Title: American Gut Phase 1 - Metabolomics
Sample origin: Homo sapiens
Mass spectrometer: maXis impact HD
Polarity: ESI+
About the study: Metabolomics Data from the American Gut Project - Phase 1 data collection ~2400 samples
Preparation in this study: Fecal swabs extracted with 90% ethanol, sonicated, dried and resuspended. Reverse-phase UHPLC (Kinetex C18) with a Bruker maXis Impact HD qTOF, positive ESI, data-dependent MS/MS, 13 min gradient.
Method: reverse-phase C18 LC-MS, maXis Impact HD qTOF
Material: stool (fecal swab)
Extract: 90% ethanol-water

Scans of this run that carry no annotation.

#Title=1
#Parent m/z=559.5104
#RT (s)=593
|| m/z (Th) || I(rel) ||
|| 87.042 || 79 ||
|| 124.085 || 100 ||
|| 157.118 || 36 ||
|| 164.066 || 39 ||
|| 180.021 || 33 ||
|| 204.132 || 35 ||
|| 221.045 || 51 ||
|| 270.912 || 47 ||
|| 323.241 || 63 ||
|| 332.163 || 35 ||
|| 373.101 || 43 ||
|| 454.886 || 51 ||
|| 457.289 || 46 ||
|| 469.310 || 38 ||
|| 515.317 || 44 ||
|| 518.215 || 35 ||
|| 536.347 || 41 ||
|| 556.394 || 39 ||

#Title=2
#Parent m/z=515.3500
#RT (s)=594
|| m/z (Th) || I(rel) ||
|| 115.072 || 4 ||
|| 179.134 || 3 ||
|| 185.155 || 4 ||
|| 190.907 || 3 ||
|| 253.144 || 4 ||
|| 284.257 || 6 ||
|| 336.800 || 5 ||
|| 379.278 || 4 ||
|| 451.819 || 4 ||
|| 474.479 || 5 ||
|| 474.979 || 5 ||
|| 493.849 || 4 ||
|| 512.363 || 8 ||
|| 512.505 || 4 ||
|| 513.300 || 5 ||
|| 513.336 || 14 ||
|| 513.408 || 3 ||
|| 515.357 || 100 ||

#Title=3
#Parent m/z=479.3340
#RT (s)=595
|| m/z (Th) || I(rel) ||
|| 89.061 || 44 ||
|| 124.935 || 50 ||
|| 153.091 || 54 ||
|| 174.009 || 73 ||
|| 233.068 || 50 ||
|| 251.090 || 77 ||
|| 264.094 || 67 ||
|| 266.055 || 40 ||
|| 267.168 || 65 ||
|| 309.198 || 60 ||
|| 311.133 || 100 ||
|| 343.872 || 71 ||
|| 345.082 || 50 ||
|| 352.811 || 73 ||
|| 408.947 || 50 ||
|| 435.351 || 35 ||
|| 435.771 || 56 ||
|| 436.990 || 69 ||

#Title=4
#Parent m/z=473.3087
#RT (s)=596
|| m/z (Th) || I(rel) ||
|| 80.948 || 5 ||
|| 119.006 || 6 ||
|| 138.880 || 5 ||
|| 162.905 || 4 ||
|| 201.137 || 3 ||
|| 254.887 || 3 ||
|| 271.245 || 4 ||
|| 336.927 || 4 ||
|| 363.180 || 4 ||
|| 363.777 || 5 ||
|| 431.391 || 4 ||
|| 432.950 || 4 ||
|| 434.968 || 7 ||
|| 471.262 || 4 ||
|| 471.327 || 100 ||
|| 471.442 || 5 ||
|| 471.779 || 6 ||
|| 473.313 || 20 ||

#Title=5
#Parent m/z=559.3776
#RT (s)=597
|| m/z (Th) || I(rel) ||
|| 87.042 || 6 ||
|| 99.067 || 4 ||
|| 259.093 || 4 ||
|| 263.233 || 4 ||
|| 264.259 || 4 ||
|| 285.303 || 6 ||
|| 287.168 || 5 ||
|| 311.116 || 6 ||
|| 342.770 || 5 ||
|| 388.921 || 6 ||
|| 485.575 || 5 ||
|| 503.342 || 4 ||
|| 515.322 || 17 ||
|| 556.375 || 4 ||
|| 557.317 || 8 ||
|| 557.380 || 7 ||
|| 557.536 || 7 ||
|| 559.379 || 100 ||

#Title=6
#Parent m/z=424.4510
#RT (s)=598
|| m/z (Th) || I(rel) ||
|| 81.067 || 22 ||
|| 87.044 || 17 ||
|| 89.061 || 25 ||
|| 95.048 || 12 ||
|| 99.042 || 21 ||
|| 135.003 || 16 ||
|| 138.053 || 12 ||
|| 166.797 || 12 ||
|| 235.083 || 16 ||
|| 255.234 || 16 ||
|| 378.166 || 12 ||
|| 382.940 || 29 ||
|| 421.183 || 14 ||
|| 422.099 || 13 ||
|| 422.211 || 16 ||
|| 424.447 || 100 ||

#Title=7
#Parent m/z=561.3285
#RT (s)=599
|| m/z (Th) || I(rel) ||
|| 107.964 || 5 ||
|| 282.284 || 10 ||
|| 310.304 || 11 ||
|| 347.148 || 6 ||
|| 389.207 || 5 ||
|| 415.235 || 7 ||
|| 457.282 || 6 ||
|| 465.732 || 8 ||
|| 487.311 || 9 ||
|| 502.315 || 5 ||
|| 513.344 || 5 ||
|| 514.089 || 5 ||
|| 515.317 || 27 ||
|| 517.338 || 5 ||
|| 536.364 || 5 ||
|| 559.381 || 79 ||
|| 559.517 || 43 ||
|| 561.325 || 100 ||

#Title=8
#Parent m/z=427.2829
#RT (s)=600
|| m/z (Th) || I(rel) ||
|| 80.948 || 38 ||
|| 89.073 || 32 ||
|| 90.977 || 100 ||
|| 128.134 || 47 ||
|| 186.952 || 27 ||
|| 188.911 || 23 ||
|| 240.024 || 30 ||
|| 257.043 || 31 ||
|| 259.081 || 34 ||
|| 275.047 || 29 ||
|| 317.007 || 31 ||
|| 383.273 || 35 ||
|| 410.963 || 39 ||
|| 424.447 || 78 ||
|| 425.149 || 29 ||
|| 425.209 || 29 ||
|| 425.232 || 26 ||
|| 425.462 || 58 ||

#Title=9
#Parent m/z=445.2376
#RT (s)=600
|| m/z (Th) || I(rel) ||
|| 81.070 || 4 ||
|| 110.069 || 5 ||
|| 133.089 || 7 ||
|| 208.906 || 4 ||
|| 233.020 || 6 ||
|| 251.125 || 5 ||
|| 254.978 || 5 ||
|| 263.065 || 5 ||
|| 278.916 || 5 ||
|| 341.192 || 7 ||
|| 361.016 || 4 ||
|| 377.011 || 4 ||
|| 399.235 || 6 ||
|| 403.197 || 4 ||
|| 443.030 || 3 ||
|| 443.299 || 42 ||
|| 443.331 || 24 ||
|| 445.238 || 100 ||

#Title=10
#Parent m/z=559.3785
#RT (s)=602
|| m/z (Th) || I(rel) ||
|| 87.042 || 20 ||
|| 90.970 || 11 ||
|| 99.078 || 6 ||
|| 124.087 || 8 ||
|| 133.088 || 9 ||
|| 193.117 || 6 ||
|| 203.076 || 6 ||
|| 203.125 || 11 ||
|| 207.253 || 8 ||
|| 231.039 || 6 ||
|| 427.043 || 7 ||
|| 443.780 || 7 ||
|| 457.280 || 6 ||
|| 515.324 || 7 ||
|| 556.993 || 6 ||
|| 557.375 || 20 ||
|| 557.786 || 10 ||
|| 559.379 || 100 ||

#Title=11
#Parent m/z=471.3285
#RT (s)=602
|| m/z (Th) || I(rel) ||
|| 87.046 || 4 ||
|| 132.989 || 7 ||
|| 190.159 || 4 ||
|| 236.996 || 4 ||
|| 237.043 || 3 ||
|| 270.107 || 3 ||
|| 304.951 || 4 ||
|| 307.741 || 4 ||
|| 363.239 || 4 ||
|| 375.109 || 3 ||
|| 468.358 || 3 ||
|| 468.473 || 4 ||
|| 469.220 || 5 ||
|| 469.290 || 4 ||
|| 469.328 || 10 ||
|| 469.429 || 3 ||
|| 469.452 || 3 ||
|| 471.327 || 100 ||

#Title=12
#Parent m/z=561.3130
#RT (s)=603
|| m/z (Th) || I(rel) ||
|| 90.976 || 3 ||
|| 117.087 || 4 ||
|| 144.935 || 3 ||
|| 158.960 || 3 ||
|| 179.138 || 3 ||
|| 222.984 || 4 ||
|| 282.275 || 5 ||
|| 308.807 || 3 ||
|| 310.311 || 5 ||
|| 327.340 || 10 ||
|| 334.966 || 3 ||
|| 379.164 || 4 ||
|| 515.322 || 6 ||
|| 558.945 || 4 ||
|| 559.114 || 3 ||
|| 559.251 || 4 ||
|| 559.379 || 100 ||
|| 559.514 || 27 ||

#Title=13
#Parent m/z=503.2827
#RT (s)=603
|| m/z (Th) || I(rel) ||
|| 205.199 || 5 ||
|| 232.087 || 3 ||
|| 266.910 || 4 ||
|| 268.995 || 3 ||
|| 312.202 || 5 ||
|| 332.969 || 3 ||
|| 337.232 || 4 ||
|| 353.237 || 4 ||
|| 427.257 || 5 ||
|| 443.302 || 5 ||
|| 457.270 || 7 ||
|| 500.289 || 4 ||
|| 500.886 || 3 ||
|| 501.088 || 3 ||
|| 501.291 || 4 ||
|| 501.346 || 3 ||
|| 501.381 || 10 ||
|| 503.285 || 100 ||

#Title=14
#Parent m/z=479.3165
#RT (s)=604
|| m/z (Th) || I(rel) ||
|| 80.946 || 23 ||
|| 98.983 || 100 ||
|| 124.936 || 49 ||
|| 175.957 || 25 ||
|| 216.911 || 35 ||
|| 233.107 || 27 ||
|| 254.143 || 31 ||
|| 267.172 || 56 ||
|| 298.200 || 37 ||
|| 308.204 || 39 ||
|| 311.135 || 45 ||
|| 362.036 || 25 ||
|| 368.798 || 46 ||
|| 418.007 || 31 ||
|| 421.176 || 25 ||
|| 435.240 || 28 ||
|| 477.559 || 37 ||

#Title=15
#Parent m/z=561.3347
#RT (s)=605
|| m/z (Th) || I(rel) ||
|| 90.974 || 7 ||
|| 175.037 || 5 ||
|| 213.013 || 4 ||
|| 226.948 || 11 ||
|| 293.906 || 5 ||
|| 310.312 || 10 ||
|| 354.979 || 6 ||
|| 356.106 || 4 ||
|| 395.011 || 4 ||
|| 399.083 || 4 ||
|| 457.266 || 6 ||
|| 503.193 || 5 ||
|| 515.310 || 7 ||
|| 516.317 || 8 ||
|| 517.339 || 4 ||
|| 559.245 || 4 ||
|| 559.381 || 100 ||
|| 559.513 || 51 ||

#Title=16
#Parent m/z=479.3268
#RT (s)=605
|| m/z (Th) || I(rel) ||
|| 80.942 || 5 ||
|| 98.983 || 4 ||
|| 242.278 || 4 ||
|| 267.166 || 10 ||
|| 311.141 || 4 ||
|| 311.181 || 5 ||
|| 312.133 || 6 ||
|| 312.930 || 4 ||
|| 318.846 || 4 ||
|| 345.200 || 5 ||
|| 401.254 || 4 ||
|| 433.021 || 3 ||
|| 435.359 || 6 ||
|| 476.282 || 5 ||
|| 477.290 || 4 ||
|| 479.322 || 100 ||

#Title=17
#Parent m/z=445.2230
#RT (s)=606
|| m/z (Th) || I(rel) ||
|| 89.062 || 11 ||
|| 140.038 || 12 ||
|| 161.069 || 11 ||
|| 206.987 || 15 ||
|| 251.099 || 12 ||
|| 275.880 || 11 ||
|| 277.107 || 13 ||
|| 283.153 || 11 ||
|| 311.185 || 12 ||
|| 341.188 || 13 ||
|| 357.191 || 17 ||
|| 399.234 || 46 ||
|| 399.814 || 15 ||
|| 404.979 || 11 ||
|| 416.070 || 14 ||
|| 442.727 || 14 ||
|| 443.307 || 100 ||
|| 443.702 || 15 ||

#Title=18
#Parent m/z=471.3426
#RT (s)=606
|| m/z (Th) || I(rel) ||
|| 117.958 || 97 ||
|| 140.903 || 91 ||
|| 176.099 || 88 ||
|| 204.990 || 94 ||
|| 218.052 || 85 ||
|| 253.872 || 64 ||
|| 299.194 || 67 ||
|| 303.242 || 73 ||
|| 310.161 || 67 ||
|| 336.819 || 94 ||
|| 365.425 || 85 ||
|| 367.285 || 64 ||
|| 379.309 || 91 ||
|| 456.995 || 94 ||
|| 462.956 || 73 ||
|| 469.051 || 73 ||
|| 469.314 || 88 ||
|| 469.542 || 100 ||

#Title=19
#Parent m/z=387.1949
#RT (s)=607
|| m/z (Th) || I(rel) ||
|| 122.030 || 4 ||
|| 125.097 || 4 ||
|| 189.037 || 4 ||
|| 216.916 || 5 ||
|| 219.115 || 5 ||
|| 304.977 || 6 ||
|| 318.994 || 4 ||
|| 340.350 || 4 ||
|| 341.190 || 9 ||
|| 347.008 || 4 ||
|| 385.255 || 21 ||
|| 387.199 || 100 ||

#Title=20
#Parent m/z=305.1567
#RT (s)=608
|| m/z (Th) || I(rel) ||
|| 80.948 || 12 ||
|| 118.972 || 12 ||
|| 124.086 || 8 ||
|| 138.905 || 10 ||
|| 147.907 || 8 ||
|| 163.105 || 11 ||
|| 233.179 || 8 ||
|| 244.077 || 8 ||
|| 303.138 || 8 ||
|| 305.152 || 100 ||

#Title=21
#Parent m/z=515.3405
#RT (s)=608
|| m/z (Th) || I(rel) ||
|| 80.945 || 60 ||
|| 254.034 || 66 ||
|| 256.267 || 91 ||
|| 304.990 || 94 ||
|| 311.292 || 69 ||
|| 327.187 || 69 ||
|| 343.204 || 60 ||
|| 344.997 || 57 ||
|| 348.990 || 83 ||
|| 413.297 || 57 ||
|| 469.324 || 77 ||
|| 475.021 || 74 ||
|| 483.218 || 69 ||
|| 512.391 || 60 ||
|| 512.507 || 91 ||
|| 513.204 || 54 ||
|| 513.331 || 71 ||
|| 513.413 || 100 ||

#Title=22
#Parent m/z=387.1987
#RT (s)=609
|| m/z (Th) || I(rel) ||
|| 90.979 || 5 ||
|| 190.913 || 3 ||
|| 207.013 || 4 ||
|| 216.918 || 7 ||
|| 218.922 || 5 ||
|| 219.050 || 3 ||
|| 251.120 || 4 ||
|| 252.963 || 3 ||
|| 283.155 || 4 ||
|| 339.183 || 3 ||
|| 341.193 || 11 ||
|| 342.152 || 3 ||
|| 344.997 || 5 ||
|| 371.202 || 3 ||
|| 371.229 || 5 ||
|| 385.251 || 13 ||
|| 385.289 || 7 ||
|| 387.198 || 100 ||

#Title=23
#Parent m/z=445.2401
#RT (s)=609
|| m/z (Th) || I(rel) ||
|| 80.951 || 3 ||
|| 90.973 || 3 ||
|| 140.045 || 4 ||
|| 158.961 || 4 ||
|| 206.985 || 3 ||
|| 256.259 || 3 ||
|| 275.100 || 5 ||
|| 311.294 || 3 ||
|| 342.199 || 3 ||
|| 399.203 || 4 ||
|| 399.238 || 11 ||
|| 413.133 || 4 ||
|| 442.418 || 4 ||
|| 443.242 || 4 ||
|| 443.295 || 16 ||
|| 443.336 || 19 ||
|| 443.397 || 3 ||
|| 445.240 || 100 ||

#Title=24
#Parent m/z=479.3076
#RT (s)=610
|| m/z (Th) || I(rel) ||
|| 98.984 || 71 ||
|| 101.071 || 69 ||
|| 104.993 || 47 ||
|| 137.061 || 51 ||
|| 199.114 || 53 ||
|| 208.907 || 57 ||
|| 219.140 || 71 ||
|| 233.095 || 61 ||
|| 285.000 || 51 ||
|| 291.349 || 71 ||
|| 311.133 || 55 ||
|| 353.260 || 49 ||
|| 363.892 || 57 ||
|| 435.363 || 78 ||
|| 437.343 || 49 ||
|| 462.338 || 49 ||
|| 476.317 || 88 ||
|| 477.280 || 100 ||

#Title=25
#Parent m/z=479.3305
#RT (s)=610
|| m/z (Th) || I(rel) ||
|| 80.949 || 52 ||
|| 98.982 || 48 ||
|| 116.993 || 48 ||
|| 124.935 || 100 ||
|| 135.003 || 46 ||
|| 222.953 || 64 ||
|| 226.221 || 58 ||
|| 231.057 || 52 ||
|| 243.949 || 52 ||
|| 250.789 || 48 ||
|| 256.126 || 56 ||
|| 267.171 || 56 ||
|| 302.247 || 54 ||
|| 342.766 || 68 ||
|| 343.227 || 52 ||
|| 359.211 || 54 ||
|| 389.109 || 74 ||
|| 409.217 || 50 ||

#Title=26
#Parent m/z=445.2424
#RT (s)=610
|| m/z (Th) || I(rel) ||
|| 119.086 || 4 ||
|| 148.972 || 4 ||
|| 193.087 || 3 ||
|| 202.891 || 5 ||
|| 218.919 || 6 ||
|| 261.146 || 3 ||
|| 271.132 || 3 ||
|| 295.183 || 5 ||
|| 336.183 || 5 ||
|| 361.732 || 4 ||
|| 397.055 || 3 ||
|| 399.245 || 11 ||
|| 400.177 || 5 ||
|| 443.209 || 3 ||
|| 443.242 || 4 ||
|| 443.294 || 21 ||
|| 443.337 || 14 ||
|| 445.241 || 100 ||

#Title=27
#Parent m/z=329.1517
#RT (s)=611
|| m/z (Th) || I(rel) ||
|| 80.947 || 36 ||
|| 90.975 || 26 ||
|| 124.088 || 100 ||
|| 136.082 || 38 ||
|| 151.149 || 33 ||
|| 258.997 || 25 ||
|| 259.077 || 31 ||
|| 268.995 || 44 ||
|| 283.136 || 26 ||
|| 284.142 || 32 ||
|| 284.816 || 38 ||
|| 286.990 || 33 ||
|| 310.301 || 31 ||
|| 327.087 || 28 ||
|| 327.133 || 46 ||
|| 327.220 || 33 ||

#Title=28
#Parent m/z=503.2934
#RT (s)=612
|| m/z (Th) || I(rel) ||
|| 80.947 || 25 ||
|| 206.942 || 21 ||
|| 298.170 || 32 ||
|| 309.081 || 16 ||
|| 311.270 || 22 ||
|| 332.977 || 24 ||
|| 381.293 || 22 ||
|| 387.396 || 17 ||
|| 400.236 || 16 ||
|| 425.826 || 22 ||
|| 443.287 || 22 ||
|| 443.351 || 18 ||
|| 458.276 || 28 ||
|| 462.104 || 16 ||
|| 483.355 || 27 ||
|| 500.343 || 20 ||
|| 501.303 || 97 ||
|| 501.346 || 100 ||

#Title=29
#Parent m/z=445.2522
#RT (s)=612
|| m/z (Th) || I(rel) ||
|| 87.042 || 12 ||
|| 119.086 || 14 ||
|| 163.999 || 8 ||
|| 206.919 || 9 ||
|| 253.141 || 8 ||
|| 336.080 || 26 ||
|| 341.198 || 6 ||
|| 349.700 || 32 ||
|| 357.185 || 11 ||
|| 366.144 || 9 ||
|| 373.370 || 9 ||
|| 399.234 || 56 ||
|| 400.223 || 19 ||
|| 413.970 || 13 ||
|| 443.228 || 7 ||
|| 443.296 || 100 ||
|| 443.339 || 66 ||

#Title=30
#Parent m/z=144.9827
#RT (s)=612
|| m/z (Th) || I(rel) ||
|| 121.966 || 100 ||
|| 131.962 || 15 ||
|| 144.981 || 23 ||

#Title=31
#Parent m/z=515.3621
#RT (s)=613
|| m/z (Th) || I(rel) ||
|| 80.948 || 7 ||
|| 128.953 || 5 ||
|| 142.074 || 4 ||
|| 189.159 || 7 ||
|| 190.117 || 6 ||
|| 233.090 || 5 ||
|| 243.176 || 5 ||
|| 256.252 || 7 ||
|| 265.012 || 5 ||
|| 342.848 || 4 ||
|| 383.964 || 4 ||
|| 411.679 || 5 ||
|| 479.319 || 5 ||
|| 498.059 || 5 ||
|| 512.430 || 5 ||
|| 512.513 || 7 ||
|| 513.364 || 7 ||
|| 515.357 || 100 ||

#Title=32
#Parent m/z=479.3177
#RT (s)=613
|| m/z (Th) || I(rel) ||
|| 80.947 || 5 ||
|| 86.900 || 4 ||
|| 116.995 || 4 ||
|| 124.934 || 4 ||
|| 158.964 || 6 ||
|| 199.171 || 8 ||
|| 295.140 || 5 ||
|| 299.187 || 7 ||
|| 308.108 || 4 ||
|| 311.133 || 6 ||
|| 312.137 || 5 ||
|| 342.951 || 4 ||
|| 352.813 || 8 ||
|| 410.205 || 4 ||
|| 459.270 || 4 ||
|| 463.241 || 4 ||
|| 477.378 || 4 ||
|| 479.323 || 100 ||

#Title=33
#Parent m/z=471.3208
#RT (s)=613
|| m/z (Th) || I(rel) ||
|| 156.129 || 50 ||
|| 200.995 || 64 ||
|| 213.099 || 36 ||
|| 301.022 || 34 ||
|| 326.042 || 34 ||
|| 353.175 || 100 ||
|| 386.973 || 52 ||
|| 400.993 || 33 ||
|| 406.334 || 39 ||
|| 422.917 || 31 ||
|| 423.323 || 52 ||
|| 425.275 || 31 ||
|| 426.278 || 44 ||
|| 427.257 || 44 ||
|| 428.979 || 38 ||
|| 437.225 || 47 ||
|| 468.258 || 41 ||
|| 469.352 || 62 ||

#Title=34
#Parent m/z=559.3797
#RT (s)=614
|| m/z (Th) || I(rel) ||
|| 87.044 || 11 ||
|| 159.965 || 8 ||
|| 204.136 || 7 ||
|| 221.002 || 8 ||
|| 230.112 || 10 ||
|| 299.141 || 8 ||
|| 332.968 || 8 ||
|| 404.077 || 11 ||
|| 425.036 || 8 ||
|| 431.034 || 11 ||
|| 457.270 || 9 ||
|| 469.327 || 8 ||
|| 474.419 || 13 ||
|| 481.709 || 11 ||
|| 485.348 || 12 ||
|| 515.315 || 12 ||
|| 556.440 || 10 ||
|| 559.378 || 100 ||

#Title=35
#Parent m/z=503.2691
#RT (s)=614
|| m/z (Th) || I(rel) ||
|| 331.999 || 24 ||
|| 335.830 || 29 ||
|| 399.244 || 40 ||
|| 403.197 || 28 ||
|| 427.223 || 25 ||
|| 436.969 || 25 ||
|| 443.333 || 41 ||
|| 454.987 || 22 ||
|| 457.277 || 74 ||
|| 458.271 || 36 ||
|| 468.922 || 26 ||
|| 484.324 || 27 ||
|| 486.355 || 23 ||
|| 487.814 || 31 ||
|| 500.379 || 47 ||
|| 500.450 || 34 ||
|| 501.284 || 51 ||
|| 501.338 || 100 ||

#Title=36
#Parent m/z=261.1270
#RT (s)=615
|| m/z (Th) || I(rel) ||
|| 90.978 || 7 ||
|| 138.100 || 8 ||
|| 187.057 || 4 ||
|| 244.118 || 5 ||
|| 259.108 || 6 ||
|| 261.130 || 100 ||

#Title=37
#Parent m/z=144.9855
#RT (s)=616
|| m/z (Th) || I(rel) ||
|| 96.046 || 3 ||
|| 121.965 || 100 ||
|| 123.965 || 2 ||
|| 131.961 || 10 ||

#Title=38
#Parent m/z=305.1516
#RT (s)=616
|| m/z (Th) || I(rel) ||
|| 80.948 || 9 ||
|| 204.850 || 7 ||
|| 235.018 || 5 ||
|| 280.960 || 5 ||
|| 301.988 || 5 ||
|| 303.075 || 5 ||
|| 303.136 || 17 ||
|| 303.308 || 5 ||
|| 305.156 || 100 ||

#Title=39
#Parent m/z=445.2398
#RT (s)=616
|| m/z (Th) || I(rel) ||
|| 90.976 || 6 ||
|| 300.144 || 5 ||
|| 341.189 || 10 ||
|| 342.195 || 14 ||
|| 355.247 || 7 ||
|| 375.249 || 6 ||
|| 379.264 || 9 ||
|| 383.008 || 5 ||
|| 399.238 || 9 ||
|| 400.228 || 5 ||
|| 431.054 || 7 ||
|| 441.977 || 7 ||
|| 442.433 || 5 ||
|| 443.009 || 7 ||
|| 443.210 || 5 ||
|| 443.239 || 6 ||
|| 443.315 || 20 ||
|| 445.239 || 100 ||

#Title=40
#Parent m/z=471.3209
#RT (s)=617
|| m/z (Th) || I(rel) ||
|| 101.066 || 4 ||
|| 175.032 || 6 ||
|| 261.127 || 4 ||
|| 337.238 || 4 ||
|| 353.157 || 6 ||
|| 358.408 || 10 ||
|| 386.991 || 4 ||
|| 400.993 || 5 ||
|| 406.130 || 8 ||
|| 413.993 || 5 ||
|| 427.275 || 4 ||
|| 468.302 || 4 ||
|| 468.804 || 4 ||
|| 468.984 || 4 ||
|| 469.250 || 4 ||
|| 469.289 || 4 ||
|| 469.351 || 10 ||
|| 471.327 || 100 ||

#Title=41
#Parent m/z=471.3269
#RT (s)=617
|| m/z (Th) || I(rel) ||
|| 147.072 || 3 ||
|| 226.949 || 3 ||
|| 242.082 || 3 ||
|| 259.205 || 3 ||
|| 259.887 || 3 ||
|| 289.128 || 5 ||
|| 298.963 || 3 ||
|| 357.002 || 3 ||
|| 359.010 || 4 ||
|| 372.957 || 3 ||
|| 397.296 || 3 ||
|| 406.238 || 3 ||
|| 409.961 || 3 ||
|| 423.349 || 3 ||
|| 452.985 || 4 ||
|| 469.366 || 3 ||
|| 469.415 || 4 ||
|| 471.329 || 100 ||

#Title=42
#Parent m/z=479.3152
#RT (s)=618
|| m/z (Th) || I(rel) ||
|| 80.947 || 8 ||
|| 90.978 || 6 ||
|| 98.976 || 6 ||
|| 124.935 || 5 ||
|| 140.068 || 5 ||
|| 226.948 || 5 ||
|| 244.073 || 9 ||
|| 267.148 || 7 ||
|| 269.053 || 6 ||
|| 272.964 || 6 ||
|| 309.206 || 9 ||
|| 313.164 || 7 ||
|| 408.273 || 5 ||
|| 436.972 || 6 ||
|| 476.280 || 6 ||
|| 477.361 || 6 ||
|| 477.397 || 7 ||
|| 479.321 || 100 ||

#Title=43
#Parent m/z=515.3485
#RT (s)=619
|| m/z (Th) || I(rel) ||
|| 138.983 || 3 ||
|| 185.884 || 4 ||
|| 215.793 || 5 ||
|| 222.975 || 3 ||
|| 236.058 || 3 ||
|| 284.268 || 4 ||
|| 344.857 || 3 ||
|| 349.069 || 7 ||
|| 349.180 || 3 ||
|| 448.060 || 4 ||
|| 461.211 || 3 ||
|| 471.332 || 5 ||
|| 480.987 || 3 ||
|| 482.090 || 3 ||
|| 512.517 || 8 ||
|| 513.332 || 8 ||
|| 513.417 || 5 ||
|| 515.355 || 100 ||

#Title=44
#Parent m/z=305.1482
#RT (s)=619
|| m/z (Th) || I(rel) ||
|| 117.928 || 47 ||
|| 226.059 || 47 ||
|| 303.312 || 100 ||

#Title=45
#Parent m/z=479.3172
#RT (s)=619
|| m/z (Th) || I(rel) ||
|| 124.936 || 13 ||
|| 140.973 || 6 ||
|| 175.028 || 7 ||
|| 205.121 || 7 ||
|| 226.947 || 12 ||
|| 233.174 || 8 ||
|| 264.876 || 9 ||
|| 291.961 || 9 ||
|| 305.046 || 8 ||
|| 307.112 || 8 ||
|| 311.135 || 6 ||
|| 344.998 || 9 ||
|| 412.981 || 9 ||
|| 476.325 || 7 ||
|| 477.276 || 8 ||
|| 477.320 || 9 ||
|| 477.394 || 6 ||
|| 479.320 || 100 ||

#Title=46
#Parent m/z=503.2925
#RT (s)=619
|| m/z (Th) || I(rel) ||
|| 90.976 || 31 ||
|| 168.073 || 24 ||
|| 206.895 || 25 ||
|| 244.095 || 43 ||
|| 323.207 || 38 ||
|| 325.951 || 29 ||
|| 366.087 || 30 ||
|| 370.327 || 33 ||
|| 391.194 || 25 ||
|| 398.206 || 39 ||
|| 411.280 || 21 ||
|| 413.293 || 40 ||
|| 432.250 || 24 ||
|| 457.278 || 100 ||
|| 459.290 || 25 ||
|| 485.371 || 22 ||
|| 501.259 || 32 ||
|| 501.345 || 55 ||

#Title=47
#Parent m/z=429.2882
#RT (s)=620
|| m/z (Th) || I(rel) ||
|| 90.977 || 4 ||
|| 98.979 || 9 ||
|| 119.084 || 6 ||
|| 165.090 || 5 ||
|| 171.144 || 8 ||
|| 175.115 || 7 ||
|| 190.903 || 4 ||
|| 205.130 || 4 ||
|| 243.171 || 8 ||
|| 273.092 || 5 ||
|| 331.065 || 6 ||
|| 358.888 || 5 ||
|| 362.985 || 6 ||
|| 382.272 || 5 ||
|| 408.985 || 5 ||
|| 416.203 || 6 ||
|| 426.977 || 6 ||
|| 427.305 || 100 ||

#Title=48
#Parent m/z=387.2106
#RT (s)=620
|| m/z (Th) || I(rel) ||
|| 152.974 || 12 ||
|| 158.963 || 16 ||
|| 341.191 || 71 ||
|| 342.192 || 20 ||
|| 343.201 || 22 ||
|| 359.942 || 17 ||
|| 366.993 || 14 ||
|| 384.976 || 16 ||
|| 385.254 || 100 ||

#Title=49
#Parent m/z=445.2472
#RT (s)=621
|| m/z (Th) || I(rel) ||
|| 80.947 || 33 ||
|| 90.976 || 79 ||
|| 123.847 || 64 ||
|| 151.077 || 31 ||
|| 209.064 || 38 ||
|| 228.236 || 45 ||
|| 234.073 || 31 ||
|| 241.047 || 48 ||
|| 283.158 || 40 ||
|| 322.299 || 55 ||
|| 353.238 || 36 ||
|| 377.207 || 31 ||
|| 379.106 || 47 ||
|| 399.226 || 34 ||
|| 404.306 || 43 ||
|| 404.965 || 31 ||
|| 443.287 || 100 ||
|| 443.326 || 69 ||

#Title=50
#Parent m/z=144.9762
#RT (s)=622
|| m/z (Th) || I(rel) ||
|| 121.945 || 4 ||
|| 121.965 || 100 ||
|| 131.961 || 12 ||

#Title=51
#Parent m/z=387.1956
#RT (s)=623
|| m/z (Th) || I(rel) ||
|| 82.938 || 4 ||
|| 241.066 || 5 ||
|| 255.044 || 4 ||
|| 280.938 || 6 ||
|| 283.154 || 9 ||
|| 341.188 || 15 ||
|| 341.218 || 6 ||
|| 366.968 || 5 ||
|| 385.208 || 4 ||
|| 385.262 || 34 ||
|| 387.201 || 100 ||

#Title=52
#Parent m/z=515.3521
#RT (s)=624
|| m/z (Th) || I(rel) ||
|| 90.978 || 5 ||
|| 99.081 || 6 ||
|| 162.996 || 4 ||
|| 219.058 || 4 ||
|| 258.088 || 4 ||
|| 275.296 || 8 ||
|| 284.237 || 5 ||
|| 353.777 || 4 ||
|| 359.000 || 5 ||
|| 412.277 || 5 ||
|| 452.200 || 6 ||
|| 467.357 || 4 ||
|| 509.063 || 5 ||
|| 513.337 || 5 ||
|| 513.398 || 4 ||
|| 513.467 || 4 ||
|| 513.542 || 5 ||
|| 515.354 || 100 ||

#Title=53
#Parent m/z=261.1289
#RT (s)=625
|| m/z (Th) || I(rel) ||
|| 90.977 || 12 ||
|| 124.000 || 8 ||
|| 124.915 || 5 ||
|| 189.084 || 9 ||
|| 192.028 || 9 ||
|| 215.125 || 7 ||
|| 261.130 || 100 ||

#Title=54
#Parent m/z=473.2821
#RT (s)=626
|| m/z (Th) || I(rel) ||
|| 80.945 || 4 ||
|| 142.943 || 3 ||
|| 177.112 || 3 ||
|| 185.013 || 5 ||
|| 190.871 || 3 ||
|| 267.171 || 3 ||
|| 303.205 || 5 ||
|| 309.072 || 3 ||
|| 330.992 || 3 ||
|| 335.239 || 4 ||
|| 336.983 || 4 ||
|| 340.143 || 3 ||
|| 352.893 || 3 ||
|| 421.203 || 3 ||
|| 435.006 || 3 ||
|| 471.221 || 6 ||
|| 471.328 || 100 ||
|| 471.746 || 5 ||

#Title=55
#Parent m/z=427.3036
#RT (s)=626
|| m/z (Th) || I(rel) ||
|| 89.056 || 12 ||
|| 90.066 || 8 ||
|| 133.088 || 6 ||
|| 155.059 || 6 ||
|| 162.993 || 6 ||
|| 190.902 || 5 ||
|| 230.986 || 5 ||
|| 344.967 || 5 ||
|| 357.238 || 7 ||
|| 358.952 || 4 ||
|| 360.988 || 5 ||
|| 408.371 || 6 ||
|| 411.139 || 5 ||
|| 424.497 || 5 ||
|| 425.191 || 4 ||
|| 427.306 || 100 ||

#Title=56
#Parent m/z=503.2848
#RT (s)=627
|| m/z (Th) || I(rel) ||
|| 152.113 || 5 ||
|| 223.976 || 5 ||
|| 296.298 || 4 ||
|| 296.904 || 4 ||
|| 297.203 || 4 ||
|| 324.321 || 4 ||
|| 336.981 || 3 ||
|| 367.137 || 4 ||
|| 399.230 || 4 ||
|| 426.313 || 4 ||
|| 436.978 || 3 ||
|| 443.254 || 3 ||
|| 459.703 || 6 ||
|| 476.490 || 7 ||
|| 495.833 || 3 ||
|| 501.012 || 4 ||
|| 501.342 || 14 ||
|| 503.283 || 100 ||

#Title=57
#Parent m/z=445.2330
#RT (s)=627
|| m/z (Th) || I(rel) ||
|| 138.979 || 13 ||
|| 173.156 || 21 ||
|| 175.040 || 22 ||
|| 184.978 || 15 ||
|| 206.892 || 21 ||
|| 240.953 || 15 ||
|| 295.191 || 24 ||
|| 311.068 || 10 ||
|| 341.176 || 12 ||
|| 379.002 || 14 ||
|| 399.248 || 37 ||
|| 442.431 || 12 ||
|| 442.754 || 14 ||
|| 443.296 || 100 ||
|| 443.333 || 85 ||

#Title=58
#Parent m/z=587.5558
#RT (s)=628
|| m/z (Th) || I(rel) ||
|| 87.042 || 7 ||
|| 113.071 || 10 ||
|| 199.130 || 6 ||
|| 227.198 || 7 ||
|| 283.280 || 6 ||
|| 307.268 || 6 ||
|| 324.293 || 6 ||
|| 383.239 || 8 ||
|| 386.016 || 10 ||
|| 448.988 || 7 ||
|| 484.898 || 5 ||
|| 517.030 || 5 ||
|| 517.911 || 5 ||
|| 548.980 || 7 ||
|| 585.199 || 5 ||
|| 585.533 || 8 ||
|| 585.900 || 8 ||
|| 587.547 || 100 ||

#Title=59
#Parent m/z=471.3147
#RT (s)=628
|| m/z (Th) || I(rel) ||
|| 80.946 || 39 ||
|| 106.960 || 66 ||
|| 150.974 || 71 ||
|| 215.132 || 51 ||
|| 227.202 || 46 ||
|| 248.093 || 39 ||
|| 327.016 || 66 ||
|| 336.991 || 46 ||
|| 355.189 || 46 ||
|| 402.224 || 59 ||
|| 407.896 || 68 ||
|| 453.311 || 81 ||
|| 468.346 || 46 ||
|| 469.264 || 100 ||
|| 469.340 || 71 ||

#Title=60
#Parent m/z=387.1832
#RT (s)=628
|| m/z (Th) || I(rel) ||
|| 90.976 || 19 ||
|| 159.112 || 34 ||
|| 210.144 || 21 ||
|| 257.106 || 22 ||
|| 296.192 || 23 ||
|| 339.249 || 20 ||
|| 341.192 || 95 ||
|| 343.201 || 19 ||
|| 345.135 || 23 ||
|| 363.378 || 28 ||
|| 371.221 || 21 ||
|| 385.210 || 23 ||
|| 385.258 || 100 ||
|| 385.312 || 36 ||

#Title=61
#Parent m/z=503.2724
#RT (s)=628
|| m/z (Th) || I(rel) ||
|| 90.976 || 25 ||
|| 263.168 || 30 ||
|| 332.974 || 25 ||
|| 334.966 || 27 ||
|| 364.983 || 50 ||
|| 369.239 || 36 ||
|| 383.001 || 34 ||
|| 383.218 || 27 ||
|| 399.239 || 25 ||
|| 410.865 || 32 ||
|| 418.992 || 40 ||
|| 425.300 || 24 ||
|| 432.091 || 30 ||
|| 438.191 || 25 ||
|| 457.281 || 27 ||
|| 472.402 || 26 ||
|| 500.789 || 48 ||
|| 501.330 || 100 ||

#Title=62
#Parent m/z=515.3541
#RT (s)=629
|| m/z (Th) || I(rel) ||
|| 146.043 || 11 ||
|| 226.905 || 5 ||
|| 284.055 || 6 ||
|| 314.999 || 10 ||
|| 366.177 || 6 ||
|| 378.296 || 4 ||
|| 445.166 || 7 ||
|| 468.980 || 7 ||
|| 497.375 || 4 ||
|| 512.381 || 5 ||
|| 512.505 || 4 ||
|| 513.155 || 7 ||
|| 513.223 || 5 ||
|| 513.291 || 8 ||
|| 513.344 || 13 ||
|| 513.506 || 8 ||
|| 515.359 || 100 ||

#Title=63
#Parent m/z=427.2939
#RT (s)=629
|| m/z (Th) || I(rel) ||
|| 90.974 || 75 ||
|| 159.113 || 66 ||
|| 165.094 || 75 ||
|| 205.038 || 78 ||
|| 226.956 || 72 ||
|| 357.161 || 100 ||
|| 358.906 || 69 ||
|| 361.142 || 59 ||
|| 384.982 || 88 ||
|| 423.922 || 66 ||
|| 424.945 || 66 ||
|| 425.085 || 75 ||
|| 425.196 || 72 ||
|| 425.229 || 50 ||
|| 425.339 || 84 ||
|| 425.436 || 75 ||

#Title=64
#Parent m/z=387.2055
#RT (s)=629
|| m/z (Th) || I(rel) ||
|| 81.066 || 10 ||
|| 133.972 || 13 ||
|| 142.817 || 11 ||
|| 173.926 || 7 ||
|| 189.014 || 7 ||
|| 218.915 || 10 ||
|| 240.905 || 10 ||
|| 283.153 || 10 ||
|| 318.991 || 7 ||
|| 324.326 || 9 ||
|| 339.352 || 10 ||
|| 340.977 || 7 ||
|| 341.191 || 55 ||
|| 344.968 || 8 ||
|| 369.245 || 11 ||
|| 371.234 || 9 ||
|| 385.264 || 100 ||

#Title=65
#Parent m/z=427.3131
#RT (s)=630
|| m/z (Th) || I(rel) ||
|| 90.975 || 100 ||
|| 159.025 || 67 ||
|| 290.962 || 38 ||
|| 300.990 || 50 ||
|| 359.260 || 50 ||
|| 379.158 || 57 ||
|| 401.322 || 57 ||
|| 425.422 || 43 ||

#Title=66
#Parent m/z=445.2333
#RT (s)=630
|| m/z (Th) || I(rel) ||
|| 90.978 || 36 ||
|| 106.951 || 27 ||
|| 107.967 || 27 ||
|| 184.915 || 18 ||
|| 189.013 || 28 ||
|| 226.952 || 34 ||
|| 245.175 || 17 ||
|| 249.187 || 18 ||
|| 301.966 || 18 ||
|| 381.963 || 18 ||
|| 387.697 || 28 ||
|| 399.235 || 79 ||
|| 409.080 || 17 ||
|| 439.923 || 19 ||
|| 442.965 || 18 ||
|| 443.138 || 22 ||
|| 443.264 || 31 ||
|| 443.339 || 100 ||

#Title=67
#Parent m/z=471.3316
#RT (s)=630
|| m/z (Th) || I(rel) ||
|| 115.958 || 3 ||
|| 212.240 || 6 ||
|| 254.264 || 4 ||
|| 255.052 || 3 ||
|| 278.077 || 4 ||
|| 304.985 || 5 ||
|| 342.201 || 3 ||
|| 353.158 || 7 ||
|| 353.260 || 6 ||
|| 355.170 || 3 ||
|| 401.003 || 7 ||
|| 432.999 || 5 ||
|| 461.269 || 3 ||
|| 467.548 || 3 ||
|| 467.847 || 4 ||
|| 468.191 || 4 ||
|| 469.222 || 5 ||
|| 471.329 || 100 ||

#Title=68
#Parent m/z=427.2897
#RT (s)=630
|| m/z (Th) || I(rel) ||
|| 90.975 || 100 ||
|| 99.044 || 36 ||
|| 177.086 || 24 ||
|| 184.888 || 22 ||
|| 237.000 || 45 ||
|| 261.075 || 28 ||
|| 261.851 || 20 ||
|| 312.979 || 21 ||
|| 320.296 || 42 ||
|| 322.980 || 22 ||
|| 360.976 || 34 ||
|| 383.001 || 25 ||
|| 411.299 || 45 ||
|| 425.182 || 24 ||

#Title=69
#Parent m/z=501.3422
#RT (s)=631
|| m/z (Th) || I(rel) ||
|| 87.043 || 51 ||
|| 117.088 || 42 ||
|| 164.029 || 55 ||
|| 203.140 || 53 ||
|| 228.988 || 62 ||
|| 240.913 || 44 ||
|| 255.122 || 44 ||
|| 266.920 || 44 ||
|| 279.162 || 64 ||
|| 353.241 || 65 ||
|| 384.070 || 58 ||
|| 399.234 || 44 ||
|| 437.190 || 100 ||
|| 457.273 || 56 ||
|| 483.361 || 51 ||
|| 498.310 || 67 ||
|| 499.318 || 71 ||
|| 499.401 || 51 ||
